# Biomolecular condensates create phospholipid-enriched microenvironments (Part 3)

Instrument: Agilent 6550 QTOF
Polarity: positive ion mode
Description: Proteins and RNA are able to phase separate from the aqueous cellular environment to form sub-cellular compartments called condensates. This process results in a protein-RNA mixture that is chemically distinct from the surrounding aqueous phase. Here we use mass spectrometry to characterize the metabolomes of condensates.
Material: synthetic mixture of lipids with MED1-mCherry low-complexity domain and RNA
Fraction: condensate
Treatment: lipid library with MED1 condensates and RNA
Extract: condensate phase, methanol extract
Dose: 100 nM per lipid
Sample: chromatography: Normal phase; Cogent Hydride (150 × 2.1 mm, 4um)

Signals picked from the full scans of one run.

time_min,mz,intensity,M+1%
1.33,695.444,2.0e4,-
1.33,611.367,1.7e4,50
1.33,685.436,1.2e4,-
1.33,696.457,9.8e3,-
1.33,627.251,8.9e3,-
1.33,588.482,8.2e3,-
1.35,557.442,4.7e4,40
1.35,574.468,3.8e4,-
1.35,371.280,3.0e4,-
1.35,529.410,2.6e4,-
1.35,546.436,2.6e4,-
1.35,547.454,1.7e4,-
1.35,575.478,1.7e4,-
1.35,560.452,1.4e4,-
1.35,385.296,1.4e4,-
1.35,543.426,1.3e4,-
1.35,526.424,9.7e3,-
1.35,902.896,9.1e3,-
1.35,571.455,8.6e3,-
1.37,457.287,4.3e4,-
1.37,423.311,4.0e4,-
1.37,439.321,3.6e4,-
1.37,710.207,3.0e4,-
1.37,427.251,2.3e4,-
1.37,647.459,2.1e4,64
1.37,419.315,1.7e4,-
1.40,543.344,4.8e4,-
1.43,703.707,3.0e4,-
1.43,407.301,3.0e4,-
1.45,713.593,4.6e4,-
1.45,254.211,4.3e4,-
1.45,668.350,4.0e4,-
1.45,414.216,3.3e4,-
1.47,191.142,4.4e4,-
1.47,173.132,3.7e4,-
1.48,673.660,4.6e4,51
1.48,312.324,4.1e4,-
1.51,409.281,4.8e4,-
1.51,324.288,4.7e4,-
1.51,326.304,3.8e4,-
